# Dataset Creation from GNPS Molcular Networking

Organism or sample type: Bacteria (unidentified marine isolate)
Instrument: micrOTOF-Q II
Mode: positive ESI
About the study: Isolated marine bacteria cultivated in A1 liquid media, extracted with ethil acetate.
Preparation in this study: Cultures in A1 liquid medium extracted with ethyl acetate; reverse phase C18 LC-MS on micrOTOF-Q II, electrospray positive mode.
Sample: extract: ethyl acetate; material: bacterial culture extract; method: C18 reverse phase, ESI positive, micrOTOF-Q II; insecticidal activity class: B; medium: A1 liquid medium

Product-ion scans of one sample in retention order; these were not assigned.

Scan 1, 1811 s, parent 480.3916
100.081 3
101.063 4
102.118 3
105.070 4
109.060 3
258.087 3
269.247 100
270.246 20
283.169 20
286.269 4
291.195 4
299.263 4
307.322 6
308.297 6
309.303 4
314.209 4
325.329 3
391.314 5
427.360 4
429.375 4
434.285 3
445.378 4
447.374 8
461.260 4
463.368 5
465.364 9
466.392 5
478.407 12

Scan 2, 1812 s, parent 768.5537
99.041 1
107.086 1
109.101 2
125.095 3
215.125 2
255.233 29
256.236 7
259.153 1
303.180 2
347.200 1
387.306 2
388.315 1
391.227 1
481.392 1
513.376 1
523.310 3
524.310 1
557.409 1
558.410 1
579.536 1
601.434 1
645.456 1
689.471 1
690.488 1
751.519 2
752.528 1
766.526 1
768.546 100

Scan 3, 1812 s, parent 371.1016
103.058 11
106.087 32
111.106 7
130.064 11
266.994 8
268.986 10
274.170 7
277.273 9
285.016 30
286.981 7
291.169 10
311.281 22
312.309 11
314.207 7
314.283 7
324.325 23
325.184 15
325.317 12
329.200 8
330.170 10
336.281 7
343.078 8
355.062 26
355.315 7
356.276 15
368.430 23
369.302 60
369.425 100

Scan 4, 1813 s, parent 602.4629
91.050 14
121.065 12
135.110 16
267.172 15
291.231 32
292.232 18
293.181 13
297.282 10
301.265 9
305.249 48
306.250 15
311.183 88
312.199 10
325.204 49
326.207 15
335.259 48
336.264 23
345.268 21
357.132 17
451.338 41
452.355 14
509.381 17
585.428 100
586.429 46
587.388 17
599.405 12
600.407 23
600.540 13

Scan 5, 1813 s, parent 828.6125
113.057 9
123.116 11
134.090 9
255.224 40
256.239 20
271.142 13
283.104 9
285.272 17
301.215 10
318.210 11
325.187 9
349.255 9
363.284 9
369.391 10
427.407 9
447.253 11
448.264 10
449.198 9
454.193 11
466.227 9
485.450 9
498.504 10
528.146 9
582.108 9
797.541 9
811.545 17
812.555 24
828.606 100

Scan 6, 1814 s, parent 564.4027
101.056 5
111.040 3
130.157 6
264.263 3
281.954 5
283.262 100
284.257 22
285.258 5
298.340 10
307.258 12
309.284 5
313.280 3
333.193 3
353.307 3
357.142 13
395.317 4
397.250 3
416.237 3
436.327 3
448.273 3
528.399 3
545.285 3
545.398 3
547.350 7
561.357 4
562.125 5
562.492 9
564.396 16

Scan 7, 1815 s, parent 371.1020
100.074 9
106.088 86
107.076 8
118.051 20
131.076 9
145.090 6
264.236 6
267.007 6
268.279 7
268.981 10
285.009 14
287.049 8
299.063 6
310.324 12
311.297 27
312.290 8
314.162 12
315.306 8
326.034 15
328.033 12
354.287 14
355.094 9
356.083 17
356.277 16
357.070 14
368.430 30
369.297 74
369.427 100

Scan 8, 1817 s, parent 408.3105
92.063 33
99.077 31
107.083 55
121.113 33
134.082 31
136.077 86
162.109 31
195.119 31
196.010 33
251.074 47
253.158 33
266.168 89
267.204 36
269.116 33
270.030 31
285.196 44
295.106 31
312.256 46
355.296 44
362.284 39
362.366 41
363.198 32
373.288 32
374.307 57
378.288 38
391.322 44
406.291 79
408.316 100

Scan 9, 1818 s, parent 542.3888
101.056 3
119.085 5
133.079 5
283.262 100
284.269 21
285.270 4
286.194 4
292.059 22
298.337 4
310.060 5
317.238 3
327.200 25
328.200 3
353.190 3
371.216 3
394.314 4
397.297 3
403.318 3
407.220 12
409.345 7
426.113 7
451.247 3
468.145 3
522.527 10
523.515 8
539.545 3
540.353 6
540.534 6

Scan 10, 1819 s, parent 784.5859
101.063 8
121.102 9
125.123 8
169.117 8
187.142 8
233.255 7
253.143 7
255.232 100
256.241 7
273.141 8
302.774 8
349.241 6
355.313 7
392.819 7
397.338 30
398.335 12
401.318 13
457.303 9
529.391 7
540.397 6
625.448 9
649.474 7
723.115 9
767.538 53
768.554 36
769.523 11
770.550 7
771.594 10

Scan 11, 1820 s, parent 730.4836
95.079 6
115.073 8
117.088 5
283.276 4
328.299 4
357.144 5
369.366 7
442.216 5
467.308 7
476.282 5
501.272 8
527.319 4
535.406 6
537.464 5
538.490 6
540.451 9
568.460 4
591.500 5
592.496 5
593.545 43
667.186 5
697.476 6
711.469 6
717.490 5
727.530 10
728.543 15
728.779 6
730.481 100

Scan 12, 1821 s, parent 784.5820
97.096 4
255.230 40
256.229 4
257.219 6
261.194 4
289.237 4
319.215 4
341.349 9
357.169 4
357.302 4
363.264 4
389.182 3
397.320 14
398.326 5
399.219 4
401.303 5
409.314 6
424.319 7
425.314 3
431.651 3
556.720 3
567.433 3
648.419 3
725.441 3
767.552 10
768.558 14
771.592 4
784.577 100

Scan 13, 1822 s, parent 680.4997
95.081 2
99.043 3
107.080 2
255.231 40
256.236 11
299.255 2
303.184 2
347.204 3
387.324 2
435.256 24
436.253 5
439.199 2
469.346 2
493.369 3
513.374 6
514.376 2
537.489 7
538.487 3
557.406 6
558.400 2
601.434 3
602.437 2
645.453 4
646.464 2
663.464 6
664.468 5
678.455 3
680.492 100

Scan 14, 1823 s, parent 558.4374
91.052 25
119.047 28
267.161 47
281.166 32
285.231 71
287.009 24
291.234 93
292.246 33
299.267 64
305.241 30
341.321 23
349.283 42
355.076 23
356.076 59
357.068 100
358.065 26
371.223 43
415.273 34
423.305 78
423.423 22
520.570 46
521.575 33
541.401 89
555.396 28
555.551 23
556.433 29
556.575 81
558.436 67

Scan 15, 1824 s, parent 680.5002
97.094 2
99.037 2
109.095 2
125.094 5
255.231 54
256.234 9
259.161 3
303.184 3
311.285 2
329.189 2
347.210 4
387.309 3
391.227 2
435.255 29
436.261 7
469.351 3
493.362 3
513.379 6
537.485 4
538.494 4
557.400 6
601.434 4
645.464 2
646.458 2
663.464 6
664.466 4
678.475 3
680.492 100

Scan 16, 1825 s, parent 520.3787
109.100 3
133.085 7
265.166 4
270.078 21
271.321 4
283.261 100
284.266 18
288.083 41
289.085 6
296.332 6
298.336 3
300.082 11
307.256 6
308.256 4
309.196 3
312.128 6
330.131 8
383.157 4
392.337 3
404.130 6
416.121 3
446.175 6
478.353 3
483.367 4
503.301 7
518.332 3
518.428 5
518.565 5

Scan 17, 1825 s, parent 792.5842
95.083 4
121.063 6
123.115 5
125.090 4
291.229 14
291.325 4
342.181 4
349.214 4
351.295 3
357.163 5
369.379 7
399.226 5
407.353 8
409.332 9
413.265 6
525.366 20
526.392 4
572.411 5
583.422 10
584.420 4
604.496 4
605.541 100
606.552 30
614.245 4
763.416 4
775.551 4
778.645 4
792.583 51

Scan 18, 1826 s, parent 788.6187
99.084 56
101.070 63
119.072 62
123.113 51
308.150 54
311.309 69
325.320 72
347.277 82
349.268 54
358.150 57
369.369 100
383.071 53
399.251 54
409.329 62
423.328 67
427.406 100
431.289 59
478.089 64
496.418 53
525.387 74
561.335 54
610.471 63
655.534 63
733.448 56
757.792 74
771.613 57
773.612 74
775.506 69

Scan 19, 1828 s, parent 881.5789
101.000 70
147.077 75
256.213 63
257.111 100
258.124 68
263.143 73
269.225 56
281.234 62
283.271 73
285.245 59
302.181 68
341.334 70
346.184 71
348.700 76
372.165 76
373.107 71
439.240 63
441.752 76
457.238 63
496.362 57
535.418 59
557.170 59
571.175 63
595.392 63
613.386 70
710.296 59
717.271 65
732.274 57

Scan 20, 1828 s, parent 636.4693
95.083 7
99.044 9
115.087 10
255.231 95
256.232 17
259.145 7
265.162 7
283.263 24
311.305 22
312.294 7
347.215 7
377.317 38
378.316 18
391.231 79
392.231 10
395.325 10
396.335 12
427.396 8
469.329 11
495.437 100
496.437 29
513.373 7
601.420 10
619.448 12
633.539 9
634.445 15
634.561 8
636.465 83

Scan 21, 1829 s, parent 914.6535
198.990 34
255.219 65
309.272 91
310.278 100
311.333 32
316.102 35
318.175 46
321.204 40
325.268 38
326.286 37
327.249 39
341.335 60
369.371 33
407.146 58
409.311 42
424.327 36
441.305 36
442.180 34
457.447 40
462.182 39
468.328 35
501.355 35
520.327 34
669.604 37
679.483 35
781.487 35
874.623 35
881.661 43

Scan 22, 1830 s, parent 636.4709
109.100 10
115.084 10
125.087 9
255.233 63
256.236 20
283.263 29
303.170 7
309.273 13
311.295 13
323.158 7
324.155 7
347.206 9
377.317 30
378.309 17
381.324 6
391.233 58
392.232 14
395.320 9
396.327 8
449.339 6
495.433 100
496.435 35
513.384 15
601.425 7
618.431 6
619.423 11
634.486 11
636.470 72

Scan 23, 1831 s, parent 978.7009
119.083 2
120.962 2
257.145 2
263.160 3
275.219 2
281.052 6
283.262 100
284.266 46
285.255 8
321.248 3
327.136 2
351.273 3
357.133 3
360.202 3
368.992 3
369.121 3
383.305 3
429.082 3
445.226 3
457.249 2
529.317 3
568.388 2
585.484 3
593.251 2
903.562 2
961.657 3
962.445 3
962.664 8

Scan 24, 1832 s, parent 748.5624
117.062 19
121.090 30
271.711 18
281.242 40
289.237 21
291.234 20
305.254 30
313.272 17
330.227 18
331.263 24
335.262 23
341.337 28
353.815 22
355.207 18
369.363 17
409.311 23
455.230 19
481.346 72
501.355 18
539.390 48
562.405 18
613.400 68
615.427 23
730.491 17
731.522 48
732.519 57
745.485 57
746.525 100

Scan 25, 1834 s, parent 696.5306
101.067 3
255.231 60
256.236 15
283.166 4
283.276 7
299.257 3
300.249 3
307.256 3
309.272 4
311.288 4
331.254 4
351.249 3
397.327 31
398.331 4
399.334 3
509.455 10
510.465 3
514.392 6
515.415 4
537.397 6
542.388 3
678.438 3
679.488 40
680.495 15
681.496 4
686.967 3
694.473 3
696.522 100

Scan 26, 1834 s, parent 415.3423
94.071 14
95.079 13
105.067 13
109.106 28
113.056 17
119.050 17
121.051 12
149.016 15
253.211 13
274.231 12
277.222 87
278.215 12
295.233 78
301.138 19
302.095 78
309.235 13
326.231 16
333.199 15
339.139 12
347.287 31
351.301 15
355.355 14
361.280 12
365.302 100
372.327 18
379.318 23
395.287 12
413.308 44

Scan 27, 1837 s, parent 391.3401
107.066 78
109.054 39
149.024 52
193.099 67
251.170 63
271.226 61
279.097 72
283.188 67
289.050 19
306.218 85
333.293 48
345.055 70
351.044 65
355.286 89
355.410 44
356.779 15
372.454 52
383.820 74
389.244 100

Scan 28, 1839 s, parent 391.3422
89.057 44
97.088 45
109.101 25
111.041 39
113.088 43
128.137 45
129.055 34
133.079 51
149.021 100
254.101 18
265.172 39
265.287 17
269.265 25
278.190 27
281.174 29
307.258 36
312.073 38
324.191 20
324.387 21
325.146 41
331.807 18
354.299 37
355.287 68
373.203 39
375.314 27
377.182 37
377.323 39
389.296 97

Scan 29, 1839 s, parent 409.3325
107.069 2
111.116 1
117.090 1
133.084 9
177.119 1
285.274 4
286.274 1
303.291 1
329.305 1
347.316 3
391.341 54
392.341 12
393.363 1
407.275 1
409.328 100

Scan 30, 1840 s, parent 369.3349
98.086 28
101.094 28
109.106 40
113.089 27
165.162 33
263.230 42
281.245 51
299.261 42
300.279 31
351.328 40
367.116 46
367.278 100

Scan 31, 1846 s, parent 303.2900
111.123 79
118.068 100
153.073 33
245.778 58
260.099 95
269.246 65
284.196 56
287.211 47
288.102 70

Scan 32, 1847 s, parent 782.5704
109.113 4
115.077 5
255.232 19
256.228 8
267.260 6
270.207 5
283.263 20
302.230 5
309.283 8
318.238 4
325.301 4
337.248 5
383.317 6
387.316 5
405.254 4
409.319 17
410.334 6
427.235 5
483.346 7
537.329 4
538.328 4
545.476 4
615.411 4
718.627 5
737.433 5
766.482 7
767.502 5
782.562 100

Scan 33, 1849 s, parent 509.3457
270.312 4
283.264 6
284.324 2
298.340 4
309.275 1
327.204 2
506.422 1
507.448 3
509.343 100

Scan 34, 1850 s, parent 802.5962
133.082 2
283.262 100
284.265 45
285.269 5
415.342 2
416.340 2
459.366 1
785.565 14
786.563 17
787.562 5
788.547 1
802.589 65

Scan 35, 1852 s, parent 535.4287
111.064 1
130.165 1
278.144 1
279.185 1
283.147 1
284.346 1
285.225 1
301.206 1
313.267 1
321.204 1
336.243 1
394.337 1
436.405 1
493.021 1
493.319 1
494.337 1
495.384 1
496.297 15
497.303 4
500.377 1
505.456 1
506.317 1
515.475 1
516.435 1
532.456 1
532.575 1
533.443 3
535.423 100

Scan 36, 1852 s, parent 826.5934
95.080 6
107.082 6
125.089 8
259.155 8
261.218 11
269.247 92
270.254 35
271.246 9
280.065 6
283.285 12
297.276 6
303.172 7
309.275 6
311.309 7
316.099 6
330.195 7
341.346 8
369.371 13
371.197 6
409.332 19
418.234 6
447.948 7
510.423 6
516.340 6
567.343 7
568.353 7
810.600 8
826.589 100

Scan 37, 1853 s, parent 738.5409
95.084 5
99.045 7
130.155 5
255.241 13
256.242 9
271.141 4
283.263 100
284.276 6
309.267 4
327.296 4
335.172 5
387.293 4
397.375 4
415.337 5
463.370 4
475.296 4
493.306 4
535.413 4
537.489 4
549.471 5
551.497 35
552.498 12
594.539 8
609.441 8
614.506 4
703.478 5
735.522 6
736.512 13

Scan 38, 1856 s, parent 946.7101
89.052 41
105.074 37
115.082 44
271.214 61
290.139 43
297.272 35
299.172 37
311.304 39
317.861 45
318.130 37
339.378 38
341.235 35
353.214 37
390.061 36
401.303 51
407.289 35
409.330 100
410.323 39
423.283 48
426.298 43
434.256 37
441.328 40
544.638 41
550.499 41
605.560 37
609.330 37
660.937 74
837.499 40

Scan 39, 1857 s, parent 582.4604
282.269 1
283.262 100
284.264 25
285.261 4
327.208 2
327.285 2
357.144 1
371.232 3
415.347 2
548.615 1
565.430 14
566.429 6
567.419 1
579.402 2
580.380 2
580.524 1

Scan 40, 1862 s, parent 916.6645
139.142 23
283.184 18
287.161 21
290.208 27
293.302 20
299.257 24
309.280 88
310.277 100
311.276 32
321.145 18
341.325 19
347.142 22
386.145 18
422.244 18
423.321 29
485.346 18
499.571 21
531.391 21
591.904 18
646.562 20
655.313 26
722.643 18
732.521 36
737.510 20
741.482 23
901.612 42
902.686 29
910.497 22

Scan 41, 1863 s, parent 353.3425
95.078 19
105.062 29
107.080 19
109.106 100
110.099 30
111.125 42
111.945 4
125.133 30
127.109 24
129.068 26
151.150 27
153.160 21
159.022 26
232.155 5
247.160 10
267.116 15
270.040 12
293.296 14
294.146 8
306.316 11
309.233 24
310.157 29
335.306 57
351.368 24

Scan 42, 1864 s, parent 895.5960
95.085 14
101.056 15
115.071 17
157.172 14
255.242 14
270.708 16
271.145 100
272.154 58
283.259 19
290.214 14
291.212 14
291.699 19
301.138 13
316.182 17
318.227 15
343.294 18
357.148 26
357.768 20
359.282 15
373.123 15
373.364 18
473.851 16
535.407 16
539.376 17
572.475 14
686.388 16
836.615 15
881.572 14

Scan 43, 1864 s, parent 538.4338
107.081 3
111.085 1
265.285 1
276.095 1
281.061 1
283.262 100
284.268 16
285.257 4
309.272 5
310.273 4
311.292 2
327.198 8
355.216 2
357.149 1
390.252 2
398.172 1
400.350 1
409.164 1
441.306 1
465.319 4
499.386 2
519.440 2
521.403 6
523.415 4
535.423 16
536.422 17
536.589 10
536.766 1

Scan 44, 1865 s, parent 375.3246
101.061 1
104.053 1
105.038 1
132.064 1
135.112 1
150.080 1
156.043 1
226.795 1
272.138 1
282.115 1
299.210 1
311.210 1
312.232 1
317.108 1
323.138 1
326.294 1
331.182 1
335.152 1
339.288 1
342.256 1
351.158 1
355.229 1
356.294 18
357.292 5
358.201 1
373.131 1
373.317 10
375.323 100

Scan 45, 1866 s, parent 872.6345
131.069 6
132.078 5
133.084 6
283.292 6
290.031 7
309.277 100
310.287 65
311.286 37
327.219 5
338.109 5
367.198 6
369.362 11
425.096 5
443.372 4
465.284 5
502.054 5
509.192 4
515.462 5
523.347 4
529.351 5
539.440 4
604.342 4
811.549 5
856.594 13
857.594 6
858.604 8
859.502 5
872.622 5

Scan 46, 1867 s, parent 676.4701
283.265 4
284.263 8
285.263 5
286.267 3
419.223 5
512.435 3
537.479 4
656.479 2
657.486 2
661.447 2
672.489 1
673.503 4
674.481 3
674.755 2
676.467 100

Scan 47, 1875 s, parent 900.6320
118.086 26
283.260 100
284.266 27
285.257 41
314.240 22
351.178 33
371.321 30
416.407 18
422.332 27
423.304 22
426.262 33
501.328 22
509.295 23
553.425 26
557.561 24
563.411 19
572.098 21
573.405 23
593.470 26
609.385 26
631.438 29
636.432 21
707.401 24
740.399 34
745.844 20
765.493 37
776.553 22
883.483 27

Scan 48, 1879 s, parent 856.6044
111.088 8
260.139 8
283.268 95
284.107 7
284.262 100
285.271 19
299.237 8
313.291 8
319.173 10
337.245 8
347.182 7
355.308 7
361.249 8
371.383 15
385.365 8
390.335 11
441.162 9
441.361 9
487.363 12
502.352 9
523.335 7
587.412 12
602.454 8
639.468 9
679.618 8
680.596 9
691.979 9
698.644 9

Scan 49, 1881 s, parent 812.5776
125.055 2
275.153 2
276.145 2
282.906 2
283.098 2
283.263 100
284.139 2
284.265 33
285.268 5
295.254 2
307.252 2
311.325 4
319.172 3
341.332 3
363.199 2
369.367 4
407.223 3
485.448 2
514.385 3
540.324 2
557.431 2
601.400 2
652.568 2
654.461 2
795.553 2
796.519 2
797.553 2
812.570 54

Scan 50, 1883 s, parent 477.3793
101.063 3
107.081 4
109.096 3
130.038 5
157.109 3
265.123 3
283.264 100
284.273 22
285.287 4
294.205 4
295.254 4
299.262 3
309.293 4
330.257 4
351.201 3
369.205 3
382.075 3
410.480 3
434.241 6
439.129 19
439.260 4
443.309 4
459.287 15
460.293 4
461.282 3
462.312 5
463.371 3
475.393 23

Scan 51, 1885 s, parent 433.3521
91.049 3
93.067 2
105.065 6
107.085 5
117.066 1
119.084 4
120.045 1
121.099 3
147.054 1
267.146 2
269.164 5
270.165 1
283.259 22
284.265 3
295.192 3
296.183 1
307.175 1
309.194 2
310.199 2
335.202 1
337.231 4
338.228 2
339.237 1
351.237 2
415.247 2
431.305 100
